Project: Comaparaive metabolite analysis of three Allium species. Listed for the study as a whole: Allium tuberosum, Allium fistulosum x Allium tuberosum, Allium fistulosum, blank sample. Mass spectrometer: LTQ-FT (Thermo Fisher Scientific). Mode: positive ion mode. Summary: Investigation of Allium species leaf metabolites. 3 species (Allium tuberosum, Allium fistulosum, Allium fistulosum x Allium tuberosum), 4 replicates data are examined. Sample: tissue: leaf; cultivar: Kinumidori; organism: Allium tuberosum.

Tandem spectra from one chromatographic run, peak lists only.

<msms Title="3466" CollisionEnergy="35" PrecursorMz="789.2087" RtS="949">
<mz>772.593 771.303 770.561 753.274 743.905 730.098 725.538 715.376 655.708 638.491 627.123 611.525 585.441 574.398 503.116 480.345 472.171 465.130 397.227 381.000 378.380 369.168</mz>
<intensity>27 23 13 20 10 9 20 12 9 12 100 12 37 14 10 11 10 10 15 8 8 27</intensity>
</msms>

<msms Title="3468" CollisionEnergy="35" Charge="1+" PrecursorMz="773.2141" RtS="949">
<mz>762.731 742.202 611.007 593.167 449.017 431.118 287.124</mz>
<intensity>1 1 100 1 25 1 14</intensity>
</msms>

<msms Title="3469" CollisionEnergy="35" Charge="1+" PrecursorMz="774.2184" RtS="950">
<mz>757.454 756.504 755.627 753.702 747.527 659.856 654.127 651.305 631.061 612.012 611.090 594.052 516.357 479.726 451.145 450.149 449.125 413.288 329.232 288.147 287.096 270.265</mz>
<intensity>2 2 2 6 4 1 1 2 1 100 39 4 1 2 1 18 14 1 1 7 6 1</intensity>
</msms>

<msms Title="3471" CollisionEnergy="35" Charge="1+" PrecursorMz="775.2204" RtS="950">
<mz>758.228 756.779 749.027 745.398 729.942 694.394 689.604 684.446 656.186 613.148 612.147 611.241 594.889 492.104 459.297 451.081 450.088 449.175 432.818 358.260 289.084 287.109</mz>
<intensity>2 15 6 5 5 2 4 3 4 100 36 11 9 2 3 30 15 17 2 2 4 3</intensity>
</msms>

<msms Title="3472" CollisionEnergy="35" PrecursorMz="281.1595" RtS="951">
<mz>272.715 271.991 267.099 266.045 265.010 263.131 249.057 245.212 240.111 239.289 235.055 221.186 219.106 166.049 165.120 162.127 136.132</mz>
<intensity>2 3 2 16 100 8 7 3 2 2 2 1 2 3 3 39 10</intensity>
</msms>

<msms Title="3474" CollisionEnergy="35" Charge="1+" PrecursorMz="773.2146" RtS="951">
<mz>754.680 611.007 592.892 449.117 431.194 287.059</mz>
<intensity>1 100 3 25 1 13</intensity>
</msms>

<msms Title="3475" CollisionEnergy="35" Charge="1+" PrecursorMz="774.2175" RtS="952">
<mz>755.975 752.619 730.228 692.187 673.045 631.499 627.965 612.763 612.090 611.066 594.276 593.331 564.988 558.474 501.066 491.174 450.170 449.145 432.136 326.103 288.165 287.071</mz>
<intensity>4 1 1 1 2 1 1 1 100 50 1 4 2 1 1 2 19 13 2 1 4 8</intensity>
</msms>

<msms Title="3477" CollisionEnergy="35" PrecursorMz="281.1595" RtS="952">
<mz>272.865 271.935 266.135 265.045 263.063 257.879 252.851 249.071 245.146 239.978 239.201 237.037 235.136 221.189 208.915 166.192 165.086 162.162 136.135 128.099</mz>
<intensity>1 2 13 100 9 1 2 6 2 1 1 2 3 1 1 3 1 16 5 1</intensity>
</msms>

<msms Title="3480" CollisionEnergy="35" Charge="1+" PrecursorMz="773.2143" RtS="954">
<mz>750.290 747.938 611.083 593.142 491.141 449.112 287.204</mz>
<intensity>1 1 100 2 1 22 14</intensity>
</msms>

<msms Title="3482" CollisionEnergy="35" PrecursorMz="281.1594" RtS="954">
<mz>271.930 267.006 266.122 265.058 263.192 253.085 250.058 249.061 245.248 240.100 237.183 235.133 221.108 220.074 208.938 166.093 165.125 162.102 136.159 128.041 119.072</mz>
<intensity>2 1 19 100 9 1 1 6 3 1 2 4 2 2 2 3 2 6 3 1 2</intensity>
</msms>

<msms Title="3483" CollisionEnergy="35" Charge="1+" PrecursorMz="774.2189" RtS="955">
<mz>756.330 755.678 754.110 753.414 737.730 726.382 700.946 643.345 626.332 624.047 612.043 611.011 607.229 606.588 594.077 558.818 530.434 450.116 449.043 410.195 288.136 287.097</mz>
<intensity>5 7 5 8 4 5 5 2 6 3 100 72 3 7 3 9 4 13 6 3 2 7</intensity>
</msms>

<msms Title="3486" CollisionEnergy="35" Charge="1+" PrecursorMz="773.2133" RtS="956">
<mz>755.531 754.665 749.427 746.638 742.237 667.226 642.541 626.409 610.965 606.608 593.182 580.931 575.072 567.307 524.340 491.447 473.040 449.122 368.969 287.018 276.116 251.096</mz>
<intensity>4 8 6 3 2 2 2 2 100 2 2 1 2 1 2 3 1 25 2 11 2 3</intensity>
</msms>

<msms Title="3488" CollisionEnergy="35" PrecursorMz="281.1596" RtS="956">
<mz>267.091 266.058 265.020 263.109 253.232 251.163 250.124 249.115 245.228 240.102 236.941 235.065 221.175 219.252 211.113 209.042 175.094 165.044 162.131 136.120</mz>
<intensity>2 16 100 9 1 1 2 5 3 1 2 2 4 1 1 3 1 1 3 1</intensity>
</msms>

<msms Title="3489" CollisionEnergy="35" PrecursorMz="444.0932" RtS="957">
<mz>426.217 425.315 380.133 369.053 314.965 305.094 251.049 211.058</mz>
<intensity>6 2 49 5 100 1 54 2</intensity>
</msms>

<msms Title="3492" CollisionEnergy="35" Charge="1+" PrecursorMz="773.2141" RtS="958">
<mz>763.228 755.884 754.965 744.226 736.970 671.163 652.732 645.566 614.624 611.093 610.017 593.286 592.621 585.146 526.587 473.170 464.286 454.996 449.092 402.886 363.292 287.150</mz>
<intensity>6 4 15 2 3 1 2 1 2 100 1 1 4 2 2 2 1 2 41 3 2 24</intensity>
</msms>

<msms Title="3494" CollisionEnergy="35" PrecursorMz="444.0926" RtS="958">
<mz>426.099 425.146 380.076 369.031 314.944 306.088 251.041 211.117</mz>
<intensity>10 3 53 4 100 1 61 2</intensity>
</msms>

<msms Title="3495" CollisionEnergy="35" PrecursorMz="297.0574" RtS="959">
<mz>281.150 280.046 279.032 255.747 251.120 249.050 233.979 168.001 150.947 120.080</mz>
<intensity>5 6 3 2 3 2 1 100 19 1</intensity>
</msms>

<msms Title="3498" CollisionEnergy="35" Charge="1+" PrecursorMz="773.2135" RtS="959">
<mz>755.428 753.525 730.613 728.658 640.370 638.373 626.525 613.341 610.935 576.351 575.514 549.278 524.913 491.168 473.353 449.144 444.371 431.210 411.346 395.316 329.202 287.129</mz>
<intensity>8 4 3 2 2 4 2 2 100 3 1 2 2 2 2 81 1 6 2 2 5 47</intensity>
</msms>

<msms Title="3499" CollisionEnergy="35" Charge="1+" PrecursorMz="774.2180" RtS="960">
<mz>757.628 742.111 741.296 729.584 685.645 661.347 659.397 657.589 632.062 628.195 612.051 611.308 594.083 558.242 450.077 449.034 423.214 383.233 351.996 311.372 288.136 287.117</mz>
<intensity>18 17 10 8 81 11 7 12 6 15 66 100 12 11 77 57 8 9 13 9 50 15</intensity>
</msms>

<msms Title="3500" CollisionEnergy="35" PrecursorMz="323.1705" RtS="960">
<mz>319.005 309.088 308.129 306.982 305.061 299.797 297.026 294.913 293.120 282.020 278.783 277.018 267.100 266.210 265.095 261.114 252.872 249.084 239.092 234.952 217.271 189.236</mz>
<intensity>4 6 16 100 36 5 4 7 5 33 25 27 4 8 7 8 4 10 10 8 3 5</intensity>
</msms>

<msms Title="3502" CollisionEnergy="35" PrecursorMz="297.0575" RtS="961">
<mz>288.733 287.828 281.113 280.027 279.081 267.193 250.937 249.142 234.113 222.962 168.030 150.948 129.917</mz>
<intensity>1 2 11 7 5 1 6 1 2 1 100 22 1</intensity>
</msms>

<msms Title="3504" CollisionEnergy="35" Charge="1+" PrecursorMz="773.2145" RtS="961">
<mz>755.435 753.911 718.874 714.741 684.803 667.781 641.394 635.358 611.054 593.223 497.398 473.140 449.057 430.913 417.332 413.189 383.238 360.189 352.857 329.183 296.368 287.116</mz>
<intensity>5 3 3 3 2 3 2 2 60 2 1 5 100 7 1 3 3 3 1 3 1 34</intensity>
</msms>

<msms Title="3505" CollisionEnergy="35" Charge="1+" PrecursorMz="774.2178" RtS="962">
<mz>755.121 739.535 709.364 685.062 630.879 612.068 611.057 593.250 492.163 491.327 488.113 474.094 464.850 463.183 450.212 449.108 395.110 382.947 353.161 329.053 288.247 287.101</mz>
<intensity>2 5 2 2 5 17 62 3 2 4 2 3 3 2 29 100 2 2 3 6 14 48</intensity>
</msms>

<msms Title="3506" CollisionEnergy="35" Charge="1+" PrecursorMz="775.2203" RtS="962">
<mz>745.258 743.383 739.385 721.171 714.291 687.730 684.943 665.077 636.225 613.090 612.037 594.934 534.884 475.236 451.163 450.286 449.203 401.022 373.043 355.106 291.057 287.115</mz>
<intensity>80 13 36 29 15 19 9 23 18 100 24 9 13 11 77 95 14 12 13 8 8 20</intensity>
</msms>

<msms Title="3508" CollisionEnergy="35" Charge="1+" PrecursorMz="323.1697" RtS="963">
<mz>313.786 308.924 308.017 306.948 304.976 300.953 299.984 294.917 288.914 287.036 285.317 282.145 279.073 277.043 266.870 262.800 257.098 250.947 245.102 233.019 206.906 204.129</mz>
<intensity>6 8 13 100 33 12 10 9 3 4 5 25 16 16 4 3 3 4 4 7 8 3</intensity>
</msms>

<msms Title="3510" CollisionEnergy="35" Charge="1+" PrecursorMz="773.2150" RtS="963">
<mz>773.204 764.464 756.109 755.333 744.080 741.913 702.080 701.033 652.893 627.186 610.900 593.334 570.804 563.342 485.995 473.219 449.142 431.261 413.057 399.031 321.046 287.097</mz>
<intensity>8 11 4 18 8 7 4 14 10 4 99 13 10 9 4 4 100 35 8 8 7 56</intensity>
</msms>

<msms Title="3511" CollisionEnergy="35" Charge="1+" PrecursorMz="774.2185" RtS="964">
<mz>756.013 755.242 753.327 691.578 678.956 660.438 612.057 610.945 593.162 575.293 491.038 473.204 450.193 449.033 431.158 413.020 382.891 353.077 329.141 311.050 288.171 287.164</mz>
<intensity>2 7 2 2 4 2 11 92 2 2 2 4 14 100 6 2 2 2 9 3 3 46</intensity>
</msms>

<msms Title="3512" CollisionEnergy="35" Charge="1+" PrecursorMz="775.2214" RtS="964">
<mz>758.308 757.401 734.101 716.708 702.011 663.004 660.509 656.103 645.652 613.001 612.019 611.146 582.532 564.878 536.322 513.128 449.893 448.914 445.009 340.249 289.289 288.208</mz>
<intensity>21 93 16 22 33 27 26 25 54 73 100 19 18 65 29 33 56 70 17 20 73 29</intensity>
</msms>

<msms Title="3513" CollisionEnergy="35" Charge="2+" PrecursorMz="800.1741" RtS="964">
<mz>1275.062 1273.999 1150.998 1149.868 1111.976 994.809 910.402 827.072 826.291 773.616 772.827 718.968 707.991 668.178 637.135 612.118 610.757 550.001 548.268 450.205 449.040 287.143</mz>
<intensity>49 22 100 40 7 6 5 46 32 11 21 7 5 8 5 7 6 5 6 10 44 37</intensity>
</msms>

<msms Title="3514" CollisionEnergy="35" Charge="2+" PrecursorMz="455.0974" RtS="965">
<mz>506.492 445.870 441.090 440.025 439.059 436.993 435.978 430.900 426.758 418.657 416.621 410.963 410.334 398.101 394.472 379.002 374.714 358.496 292.184 280.707 243.942 228.357</mz>
<intensity>45 28 33 93 96 36 100 25 52 27 28 39 31 25 25 33 20 34 58 22 22 23</intensity>
</msms>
